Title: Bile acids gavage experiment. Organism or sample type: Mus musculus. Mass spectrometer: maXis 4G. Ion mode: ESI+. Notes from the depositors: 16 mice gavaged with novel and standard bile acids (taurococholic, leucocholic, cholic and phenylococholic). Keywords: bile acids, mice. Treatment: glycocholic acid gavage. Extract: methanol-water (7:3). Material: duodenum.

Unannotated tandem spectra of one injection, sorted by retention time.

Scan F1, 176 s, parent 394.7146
Very strong (over 60%) at m/z 120.084, 173.131.
Strong (25 to 60%) at m/z 86.101, 110.074, 116.076, 129.105, 156.079, 175.122, 201.122, 215.142, 227.107.
Medium (5 to 25%) at m/z 102.061, 143.119, 183.114.

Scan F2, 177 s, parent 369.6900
Very strong (over 60%) at m/z 110.076, 156.079, 213.096.
Strong (25 to 60%) at m/z 86.101, 116.073, 120.085, 129.105, 136.078, 143.083, 147.115, 173.131, 175.119, 215.136, 328.124.

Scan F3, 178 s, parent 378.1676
Very strong (over 60%) at m/z 156.079.
Strong (25 to 60%) at m/z 110.075, 129.105, 173.129, 201.123.
Medium (5 to 25%) at m/z 86.102, 120.083, 143.121, 147.116, 150.062, 183.114, 185.093, 200.139, 247.114.

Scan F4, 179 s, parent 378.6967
Very strong (over 60%) at m/z 156.079.
Strong (25 to 60%) at m/z 110.075, 120.084, 129.104, 173.129, 201.125.
Medium (5 to 25%) at m/z 84.087, 86.101, 116.075, 136.078, 150.062, 175.120, 183.113, 217.084.

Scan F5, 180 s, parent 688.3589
Very strong (over 60%) at m/z 243.110, 314.177.
Strong (25 to 60%) at m/z 129.105, 169.097, 240.133, 297.153, 300.129, 342.177, 371.201, 385.208, 428.222, 541.308, 551.296, 688.364.

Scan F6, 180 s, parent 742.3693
Very strong (over 60%) at m/z 558.250.
Strong (25 to 60%) at m/z 483.218, 559.253.
Medium (5 to 25%) at m/z 129.107, 215.140, 270.107, 367.129, 384.152, 438.196, 455.226, 466.192, 484.222, 667.340, 742.366.

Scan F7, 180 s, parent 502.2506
Very strong (over 60%) at m/z 229.154, 242.151, 243.134, 260.160, 286.176.
Strong (25 to 60%) at m/z 86.102, 147.079, 155.084, 215.139.
Medium (5 to 25%) at m/z 129.105, 201.124, 225.123, 244.129, 274.104.

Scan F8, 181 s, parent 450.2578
Very strong (over 60%) at m/z 129.105, 136.078, 147.077, 173.130, 201.126, 263.138.
Strong (25 to 60%) at m/z 120.085, 173.095, 189.085, 203.105, 217.084, 229.118, 279.141, 294.147.

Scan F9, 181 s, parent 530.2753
Very strong (over 60%) at m/z 229.154.
Strong (25 to 60%) at m/z 231.098, 242.150.
Medium (5 to 25%) at m/z 86.101, 129.105, 131.120, 147.115, 169.100, 187.107, 201.123, 230.155, 300.188, 302.133, 342.128.

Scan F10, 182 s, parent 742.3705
Very strong (over 60%) at m/z 156.078, 558.251, 742.370.
Strong (25 to 60%) at m/z 269.161, 384.150, 474.217.
Medium (5 to 25%) at m/z 129.105, 157.138, 215.139, 229.157, 440.252, 456.207, 483.219, 559.249.

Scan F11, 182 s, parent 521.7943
Very strong (over 60%) at m/z 200.139, 228.133.
Medium (5 to 25%) at m/z 86.103, 102.059, 136.079, 183.114, 201.140, 211.143, 215.138, 227.107, 229.138, 279.132, 310.173, 341.217.

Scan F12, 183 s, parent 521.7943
Very strong (over 60%) at m/z 200.139, 228.135.
Medium (5 to 25%) at m/z 86.103, 129.105, 136.078, 187.110, 201.125, 211.145, 217.120, 229.120, 247.128, 279.135, 310.176, 341.216.

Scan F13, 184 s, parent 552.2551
Very strong (over 60%) at m/z 136.078.
Strong (25 to 60%) at m/z 129.105, 292.128.
Medium (5 to 25%) at m/z 137.081, 156.078, 181.097, 187.107, 217.117, 230.113, 243.131, 251.106, 279.098, 343.199, 421.170.

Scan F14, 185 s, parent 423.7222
Very strong (over 60%) at m/z 129.105.
Strong (25 to 60%) at m/z 86.102, 110.077, 120.083, 143.119, 147.114, 173.127, 186.125, 201.124, 215.141, 217.081, 217.120, 226.117, 244.167.

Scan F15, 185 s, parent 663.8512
Very strong (over 60%) at m/z 242.150, 388.097, 501.181.
Strong (25 to 60%) at m/z 187.105, 201.126, 231.061, 272.167, 373.221, 389.097, 473.184, 543.280, 572.220, 661.356, 662.340.

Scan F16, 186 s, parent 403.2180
Very strong (over 60%) at m/z 143.120.
Strong (25 to 60%) at m/z 86.102, 110.075, 120.084, 129.104, 159.093, 171.116, 175.117, 187.110, 201.124, 215.138, 233.149.
Medium (5 to 25%) at m/z 185.165, 186.127.

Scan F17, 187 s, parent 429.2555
Very strong (over 60%) at m/z 86.102, 129.104, 212.103.
Strong (25 to 60%) at m/z 143.122, 147.115, 171.114, 173.128, 183.111, 200.141, 201.123, 229.118, 242.148, 311.166.
Medium (5 to 25%) at m/z 187.108.

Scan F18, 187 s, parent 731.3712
Very strong (over 60%) at m/z 215.138, 230.114.
Strong (25 to 60%) at m/z 274.103, 398.202, 516.227.
Medium (5 to 25%) at m/z 136.079, 201.126, 217.118, 226.121, 274.136, 326.166, 334.176, 344.177, 387.188.

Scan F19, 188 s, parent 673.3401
Very strong (over 60%) at m/z 201.124, 217.119, 229.119.
Strong (25 to 60%) at m/z 129.106, 185.166, 187.108, 199.109, 203.102, 213.087, 215.101, 215.141, 227.109, 230.113, 258.105.

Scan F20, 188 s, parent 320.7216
Very strong (over 60%) at m/z 244.165.
Strong (25 to 60%) at m/z 129.105, 130.089, 143.120, 147.115.
Medium (5 to 25%) at m/z 84.086, 86.102, 110.076, 120.084, 171.114, 185.166, 199.181, 226.155, 245.167.

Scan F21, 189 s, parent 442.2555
Very strong (over 60%) at m/z 229.154.
Medium (5 to 25%) at m/z 127.088, 129.103, 155.084, 169.136, 185.098, 186.123, 197.130, 212.103, 213.123, 215.138, 230.158, 242.148, 243.129.

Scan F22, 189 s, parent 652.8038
Very strong (over 60%) at m/z 129.103, 314.171.
Strong (25 to 60%) at m/z 147.115, 229.093, 244.132, 342.175, 652.804.
Medium (5 to 25%) at m/z 199.110, 213.124, 226.118, 229.155, 263.139, 315.176, 377.142.

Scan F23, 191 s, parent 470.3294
Very strong (over 60%) at m/z 129.106.
Strong (25 to 60%) at m/z 86.101, 110.075, 120.084, 130.068, 136.077, 159.094, 175.122, 183.149, 187.108, 199.180, 201.122, 209.096, 229.154.

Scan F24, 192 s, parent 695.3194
Very strong (over 60%) at m/z 260.124, 345.212, 373.208, 695.323.
Strong (25 to 60%) at m/z 175.112, 203.104, 242.115, 422.156, 454.267, 472.276, 692.353, 693.334.
Medium (5 to 25%) at m/z 147.078, 364.184.

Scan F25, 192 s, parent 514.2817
Very strong (over 60%) at m/z 229.155.
Strong (25 to 60%) at m/z 129.104, 169.098, 286.138.
Medium (5 to 25%) at m/z 86.102, 143.120, 169.136, 171.112, 199.110, 215.104, 227.103, 229.118, 230.158, 245.112.

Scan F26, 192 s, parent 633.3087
Very strong (over 60%) at m/z 274.103.
Strong (25 to 60%) at m/z 217.084, 359.191.
Medium (5 to 25%) at m/z 129.104, 143.120, 189.086, 201.125, 230.117, 243.133, 247.129, 275.104, 360.197, 387.187, 388.187.

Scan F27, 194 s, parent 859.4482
Very strong (over 60%) at m/z 859.448.
Strong (25 to 60%) at m/z 501.231, 600.295, 713.389.
Medium (5 to 25%) at m/z 147.076, 388.149, 484.199, 487.214, 555.277, 601.300, 614.317, 696.355, 714.381, 857.435.

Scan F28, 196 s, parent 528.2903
Very strong (over 60%) at m/z 147.078, 229.154.
Strong (25 to 60%) at m/z 130.053, 211.144, 212.102, 213.161, 217.117, 244.131, 260.161, 329.181.
Medium (5 to 25%) at m/z 86.101, 129.105, 171.116, 215.139.

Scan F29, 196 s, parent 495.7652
Very strong (over 60%) at m/z 129.106, 136.078, 143.119, 171.116, 295.164.
Strong (25 to 60%) at m/z 86.103, 173.096, 187.107, 197.130, 201.122, 215.139, 329.180, 493.206, 493.277.

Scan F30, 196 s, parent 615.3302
Very strong (over 60%) at m/z 203.102, 300.156.
Strong (25 to 60%) at m/z 86.101, 102.059, 129.104, 143.122, 171.115, 201.125, 215.139, 228.134, 229.119, 243.131.
Medium (5 to 25%) at m/z 226.119, 329.177.

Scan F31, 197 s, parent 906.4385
Very strong (over 60%) at m/z 416.178, 906.439.
Strong (25 to 60%) at m/z 631.288, 787.367.
Medium (5 to 25%) at m/z 329.173, 401.200, 527.240, 587.252, 635.293, 656.294, 674.315, 675.306, 706.321, 707.338.

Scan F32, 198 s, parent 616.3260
Very strong (over 60%) at m/z 329.179.
Strong (25 to 60%) at m/z 171.115, 616.326.
Medium (5 to 25%) at m/z 86.103, 143.119, 187.106, 203.108, 229.154, 242.152, 300.153, 330.181, 357.176, 433.176, 614.356.

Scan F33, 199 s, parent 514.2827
Very strong (over 60%) at m/z 129.106, 201.124, 229.118, 229.156, 330.165.
Strong (25 to 60%) at m/z 136.078, 143.121, 171.114, 185.094, 213.160, 215.139, 286.137, 286.173.
Medium (5 to 25%) at m/z 285.155.

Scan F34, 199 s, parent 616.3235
Very strong (over 60%) at m/z 129.105, 171.114, 187.072, 244.131, 284.160, 286.140, 316.113, 614.386.
Strong (25 to 60%) at m/z 213.088, 245.130, 329.183, 357.212, 429.195, 542.278.

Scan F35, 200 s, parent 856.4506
Very strong (over 60%) at m/z 628.305, 856.454.
Strong (25 to 60%) at m/z 229.154, 443.225, 610.294, 629.302.
Medium (5 to 25%) at m/z 357.213, 413.214, 414.234, 415.228, 500.243, 517.272, 600.302, 611.289.

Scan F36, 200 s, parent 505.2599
Very strong (over 60%) at m/z 129.106.
Strong (25 to 60%) at m/z 133.064, 216.111.
Medium (5 to 25%) at m/z 86.102, 110.076, 132.084, 159.093, 171.112, 187.105, 187.144, 213.088, 215.140, 229.119, 229.156.

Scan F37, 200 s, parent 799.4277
Very strong (over 60%) at m/z 229.153, 457.240, 571.281.
Strong (25 to 60%) at m/z 244.125, 270.143, 358.206, 386.200, 458.245, 572.288, 797.449, 799.439.
Medium (5 to 25%) at m/z 228.130, 339.200, 498.270.

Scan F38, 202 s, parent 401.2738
Very strong (over 60%) at m/z 110.075, 129.105, 143.119.
Strong (25 to 60%) at m/z 84.086, 86.100, 120.083, 130.088, 195.086, 197.130.
Medium (5 to 25%) at m/z 156.074, 157.137, 159.095, 201.122, 209.102.

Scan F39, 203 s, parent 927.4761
Very strong (over 60%) at m/z 471.254, 927.482.
Strong (25 to 60%) at m/z 472.252, 781.404.
Medium (5 to 25%) at m/z 212.103, 215.138, 228.135, 229.154, 243.134, 325.181, 586.284, 668.314, 782.397, 923.007.

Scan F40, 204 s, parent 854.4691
Very strong (over 60%) at m/z 668.371.
Strong (25 to 60%) at m/z 538.262, 555.288, 651.341, 669.372.
Medium (5 to 25%) at m/z 187.108, 356.191, 510.266, 527.287, 556.296, 623.355, 640.379, 652.349, 854.467.

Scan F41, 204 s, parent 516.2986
Very strong (over 60%) at m/z 129.105, 143.083, 272.124.
Strong (25 to 60%) at m/z 86.101, 102.059, 110.075, 136.080, 143.121, 183.152, 189.090, 197.129, 201.124, 215.141, 217.084.

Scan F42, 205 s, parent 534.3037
Very strong (over 60%) at m/z 203.103, 362.135.
Strong (25 to 60%) at m/z 129.105, 185.093, 213.086.
Medium (5 to 25%) at m/z 173.129, 187.144, 201.124, 215.138, 228.137, 243.134, 263.138, 264.098, 363.135.

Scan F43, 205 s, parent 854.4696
Very strong (over 60%) at m/z 668.375.
Strong (25 to 60%) at m/z 229.153, 538.265, 555.288, 651.349, 854.470.
Medium (5 to 25%) at m/z 129.106, 201.125, 276.117, 356.193, 527.291, 556.283, 669.368, 851.393.

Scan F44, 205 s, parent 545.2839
Very strong (over 60%) at m/z 129.106, 136.077, 173.093, 201.124, 215.141, 229.154, 243.133.
Strong (25 to 60%) at m/z 185.093, 187.106, 199.180, 243.167, 299.171, 316.151, 358.194.

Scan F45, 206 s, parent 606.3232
Very strong (over 60%) at m/z 187.145, 344.180.
Strong (25 to 60%) at m/z 215.139, 244.128, 341.217.
Medium (5 to 25%) at m/z 187.110, 197.129, 201.124, 211.146, 243.133, 245.129, 345.184, 346.160, 606.316.

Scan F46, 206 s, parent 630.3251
Very strong (over 60%) at m/z 216.098, 229.155, 245.116, 630.332.
Strong (25 to 60%) at m/z 159.093, 187.108, 201.123, 228.135, 272.173, 399.222, 414.212, 515.261, 627.371, 628.372.

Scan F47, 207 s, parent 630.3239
Very strong (over 60%) at m/z 229.155, 245.113.
Strong (25 to 60%) at m/z 129.106, 187.109, 216.096, 228.135, 230.158, 300.173, 313.149, 399.226, 515.259, 627.378, 628.370, 630.322.

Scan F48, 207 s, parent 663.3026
Very strong (over 60%) at m/z 201.122, 229.117.
Strong (25 to 60%) at m/z 86.101, 230.115.
Medium (5 to 25%) at m/z 120.084, 129.105, 136.077, 185.127, 207.080, 215.140, 229.147, 244.091, 279.135, 342.202.

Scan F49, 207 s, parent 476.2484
Very strong (over 60%) at m/z 86.101, 120.084, 129.105.
Strong (25 to 60%) at m/z 84.086, 110.076, 136.080, 143.120, 156.082, 159.095, 169.099, 183.149, 186.126, 214.121, 235.109.

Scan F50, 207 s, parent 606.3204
Very strong (over 60%) at m/z 344.182.
Strong (25 to 60%) at m/z 187.146, 215.138, 244.129.
Medium (5 to 25%) at m/z 129.104, 136.077, 159.094, 173.132, 197.129, 201.126, 211.145, 229.119, 263.141, 341.223.

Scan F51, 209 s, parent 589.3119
Very strong (over 60%) at m/z 201.124, 215.139, 229.122, 229.154, 345.139, 589.312.
Strong (25 to 60%) at m/z 129.105, 199.143, 213.159, 227.174, 230.112, 243.135, 385.212, 458.219.

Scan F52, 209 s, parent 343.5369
Very strong (over 60%) at m/z 120.085.
Strong (25 to 60%) at m/z 86.102, 173.130, 185.167.
Medium (5 to 25%) at m/z 103.059, 129.104, 157.100, 175.120, 185.093, 201.124, 212.141, 229.153, 255.146, 272.172.

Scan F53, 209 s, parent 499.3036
Very strong (over 60%) at m/z 272.160.
Strong (25 to 60%) at m/z 169.135, 197.129.
Medium (5 to 25%) at m/z 86.101, 120.085, 129.106, 175.113, 183.148, 201.123, 211.143, 215.141, 256.129, 273.164, 467.266.

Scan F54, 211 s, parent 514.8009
Very strong (over 60%) at m/z 120.084, 129.105, 155.083, 201.127, 213.124, 229.153, 514.804.
Strong (25 to 60%) at m/z 136.077, 156.078, 215.138, 217.132, 229.119, 254.148, 286.137.

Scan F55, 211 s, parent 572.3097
Very strong (over 60%) at m/z 203.122, 243.132.
Strong (25 to 60%) at m/z 129.105, 186.089, 201.123, 215.140, 229.117, 229.154, 231.112, 260.200, 343.196, 358.197, 374.172, 470.328.

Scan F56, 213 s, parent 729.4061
Very strong (over 60%) at m/z 329.182.
Medium (5 to 25%) at m/z 86.103, 187.108, 201.125, 212.102, 217.131, 244.129, 270.142, 286.138, 330.185, 401.165, 514.252, 613.318, 729.406.

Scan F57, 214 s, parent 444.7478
Very strong (over 60%) at m/z 86.102, 110.075, 129.106, 157.135, 159.093, 185.167, 229.154.
Strong (25 to 60%) at m/z 120.083, 130.054, 187.145, 215.140, 233.148, 244.164, 328.114.

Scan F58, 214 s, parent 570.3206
Very strong (over 60%) at m/z 171.152, 203.121, 229.154.
Strong (25 to 60%) at m/z 120.085, 129.104, 147.115, 183.153, 199.145, 199.181, 211.145, 215.141, 229.122, 314.173, 470.330.

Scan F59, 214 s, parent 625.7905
Very strong (over 60%) at m/z 185.167, 213.160, 623.033.
Strong (25 to 60%) at m/z 622.022.
Medium (5 to 25%) at m/z 147.079, 211.143, 215.140, 217.119, 229.154, 235.110, 245.114, 328.148, 510.299, 624.030.

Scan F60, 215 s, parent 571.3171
Very strong (over 60%) at m/z 171.151.
Strong (25 to 60%) at m/z 129.105, 147.114, 185.166, 187.073, 199.144, 201.126, 213.161, 229.153, 314.170, 342.199.
Medium (5 to 25%) at m/z 86.102, 229.118, 291.165.

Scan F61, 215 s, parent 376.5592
Very strong (over 60%) at m/z 120.084, 263.139.
Strong (25 to 60%) at m/z 173.131, 201.124, 219.150.
Medium (5 to 25%) at m/z 86.101, 110.074, 129.104, 157.098, 169.134, 175.120, 185.093, 255.148, 272.168.

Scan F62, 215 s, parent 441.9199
Very strong (over 60%) at m/z 229.155.
Strong (25 to 60%) at m/z 129.106, 215.140, 244.165.
Medium (5 to 25%) at m/z 110.076, 120.085, 157.135, 159.093, 183.149, 185.165, 199.181, 211.145, 213.162, 227.177.

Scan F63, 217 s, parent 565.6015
Very strong (over 60%) at m/z 129.105, 203.104.
Strong (25 to 60%) at m/z 86.102, 102.059, 201.123, 215.138, 226.117, 229.119, 229.153, 244.129, 254.149, 272.165, 285.153, 452.284.

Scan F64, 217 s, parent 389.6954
Very strong (over 60%) at m/z 120.084.
Strong (25 to 60%) at m/z 110.076.
Medium (5 to 25%) at m/z 84.086, 86.103, 121.088, 129.105, 130.090, 147.114, 166.059, 200.142, 207.120, 235.115, 257.138, 285.133.

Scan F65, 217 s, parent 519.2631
Very strong (over 60%) at m/z 110.076, 120.084.
Strong (25 to 60%) at m/z 86.103, 129.104, 155.083, 159.092, 187.143, 199.179, 201.125, 215.139, 227.176, 229.117, 295.129, 414.274.

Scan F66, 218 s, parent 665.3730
Very strong (over 60%) at m/z 201.124, 219.134, 229.118, 247.109.
Strong (25 to 60%) at m/z 215.140, 330.167, 486.252, 665.374.
Medium (5 to 25%) at m/z 129.104, 230.122, 263.140, 387.186, 599.346, 603.316.

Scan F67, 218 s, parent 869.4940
Very strong (over 60%) at m/z 580.342, 598.351.
Strong (25 to 60%) at m/z 272.158, 467.260, 666.340, 683.380.
Medium (5 to 25%) at m/z 187.109, 371.230, 398.166, 553.262, 570.281, 570.370, 581.335, 599.365.

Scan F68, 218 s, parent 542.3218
Very strong (over 60%) at m/z 185.166.
Strong (25 to 60%) at m/z 86.103, 129.105, 201.124, 213.160, 229.156, 283.174.
Medium (5 to 25%) at m/z 199.181, 200.139, 227.102, 228.134, 328.183, 436.252, 529.278.

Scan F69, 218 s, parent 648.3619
Very strong (over 60%) at m/z 431.210.
Strong (25 to 60%) at m/z 201.126, 229.154, 314.170, 427.254.
Medium (5 to 25%) at m/z 187.108, 215.138, 279.136, 364.150, 399.261, 432.220, 463.215, 558.299, 648.366.

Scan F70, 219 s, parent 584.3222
Very strong (over 60%) at m/z 183.150, 479.255.
Strong (25 to 60%) at m/z 211.144, 479.758.
Medium (5 to 25%) at m/z 129.105, 184.152, 201.123, 212.148, 227.176, 247.112, 286.174, 308.196, 480.260, 584.321.

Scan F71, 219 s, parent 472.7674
Very strong (over 60%) at m/z 242.149, 428.259.
Strong (25 to 60%) at m/z 215.138, 243.135.
Medium (5 to 25%) at m/z 86.102, 129.105, 143.119, 171.114, 175.122, 229.154, 247.111, 259.176, 411.231, 429.259.

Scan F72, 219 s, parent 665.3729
Very strong (over 60%) at m/z 201.124, 219.133, 229.117.
Strong (25 to 60%) at m/z 86.103, 173.129, 229.153, 230.120, 247.113, 387.184, 520.276, 665.366.
Medium (5 to 25%) at m/z 129.106, 486.255, 603.319.

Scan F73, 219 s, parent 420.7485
Very strong (over 60%) at m/z 270.192.
Strong (25 to 60%) at m/z 110.075, 120.084, 129.104, 183.150, 187.110, 225.172, 233.112, 242.198.
Medium (5 to 25%) at m/z 86.101, 118.088, 159.094, 198.079, 271.194.

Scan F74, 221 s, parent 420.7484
Very strong (over 60%) at m/z 129.107, 270.192.
Strong (25 to 60%) at m/z 86.104, 110.076, 120.083, 136.078, 157.110, 187.108, 225.170, 233.115, 242.195.
Medium (5 to 25%) at m/z 84.049, 173.130, 183.153.

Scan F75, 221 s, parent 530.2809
Very strong (over 60%) at m/z 173.132, 201.126, 215.140.
Strong (25 to 60%) at m/z 86.103, 129.106, 136.079, 171.152, 183.150, 199.143, 211.144, 217.121, 229.154, 237.123, 328.223.

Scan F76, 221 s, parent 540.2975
Very strong (over 60%) at m/z 129.105, 173.132, 201.123, 229.156.
Strong (25 to 60%) at m/z 110.076, 127.089, 136.080, 155.082, 213.123, 227.105, 243.134, 261.091, 279.132, 358.193.

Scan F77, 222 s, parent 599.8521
Very strong (over 60%) at m/z 599.856.
Strong (25 to 60%) at m/z 120.084, 171.117, 229.155.
Medium (5 to 25%) at m/z 86.102, 129.106, 143.119, 185.163, 187.075, 201.122, 227.175, 228.134, 229.118, 379.218.

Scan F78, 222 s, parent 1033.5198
Very strong (over 60%) at m/z 435.190, 599.340.
Strong (25 to 60%) at m/z 506.222, 528.300, 1033.521.
Medium (5 to 25%) at m/z 415.219, 436.198, 437.196, 486.251, 571.339, 581.327, 600.351, 601.351, 1030.491.

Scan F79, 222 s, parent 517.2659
Very strong (over 60%) at m/z 120.084, 129.107, 201.124, 215.141.
Strong (25 to 60%) at m/z 86.101, 104.058, 159.093, 173.130, 183.150, 185.126, 185.163, 211.144, 229.154, 243.132.

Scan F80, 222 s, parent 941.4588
Very strong (over 60%) at m/z 741.344.
Strong (25 to 60%) at m/z 211.144, 374.203, 411.259, 503.249, 504.265, 703.362, 742.351, 941.462.
Medium (5 to 25%) at m/z 183.153, 201.122, 229.147, 244.131, 531.206.

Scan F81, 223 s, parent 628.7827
Very strong (over 60%) at m/z 216.098.
Strong (25 to 60%) at m/z 522.273.
Medium (5 to 25%) at m/z 105.070, 147.115, 181.063, 199.072, 215.140, 217.098, 229.154, 278.151, 345.139, 459.182, 523.276, 628.783.

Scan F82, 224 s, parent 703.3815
Very strong (over 60%) at m/z 243.133, 342.201, 471.243.
Strong (25 to 60%) at m/z 86.101, 129.106, 201.124, 215.138, 228.134, 229.117, 358.154, 443.241.
Medium (5 to 25%) at m/z 227.102, 270.143, 472.235.

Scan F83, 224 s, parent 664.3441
Very strong (over 60%) at m/z 217.136, 515.268.
Strong (25 to 60%) at m/z 171.114, 201.123, 214.118, 229.119, 229.155, 245.132, 263.137, 416.196, 487.265, 529.262, 542.286, 542.787.

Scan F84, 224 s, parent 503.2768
Very strong (over 60%) at m/z 215.140, 229.154, 263.139.
Strong (25 to 60%) at m/z 86.102, 110.075, 120.085, 129.104, 136.077, 143.121, 183.152, 201.125, 227.101, 243.133, 359.172.

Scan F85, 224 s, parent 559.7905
Very strong (over 60%) at m/z 129.106, 159.093, 185.131, 217.137.
Strong (25 to 60%) at m/z 136.077, 157.137, 173.130, 201.124, 215.140, 228.134, 229.118, 229.152, 298.215, 300.155.

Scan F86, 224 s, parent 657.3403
Very strong (over 60%) at m/z 143.120, 171.114, 270.179, 429.234, 529.259, 542.313.
Strong (25 to 60%) at m/z 129.105, 173.130, 201.121, 229.155, 316.151, 341.214.
Medium (5 to 25%) at m/z 243.135, 654.309.

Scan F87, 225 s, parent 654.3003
Very strong (over 60%) at m/z 143.120, 171.114.
Strong (25 to 60%) at m/z 86.101, 201.124, 229.154, 244.130, 270.181, 371.227, 429.235, 529.263, 542.312.
Medium (5 to 25%) at m/z 129.105, 173.129, 316.151.

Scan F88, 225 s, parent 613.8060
Very strong (over 60%) at m/z 183.149, 201.125, 211.145, 229.120, 251.101.
Strong (25 to 60%) at m/z 120.082, 199.180, 227.172, 229.154, 242.148, 243.129, 259.125, 279.093, 376.149.

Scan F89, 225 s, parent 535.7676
Very strong (over 60%) at m/z 120.083, 129.104, 156.079, 216.099, 293.114.
Strong (25 to 60%) at m/z 86.102, 136.079, 143.118, 199.178, 215.139, 229.154, 243.133, 265.117, 326.209.

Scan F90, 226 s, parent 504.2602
Very strong (over 60%) at m/z 120.085, 129.107, 132.105, 155.083, 195.088, 226.120, 229.154, 357.212.
Strong (25 to 60%) at m/z 110.074, 201.125, 203.138, 243.132, 263.136, 308.173.

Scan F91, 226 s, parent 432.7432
Very strong (over 60%) at m/z 129.105, 263.139.
Strong (25 to 60%) at m/z 86.103, 120.084, 136.079, 143.121, 159.093, 173.130, 244.130.
Medium (5 to 25%) at m/z 110.074, 155.085, 216.123, 227.103, 229.152.
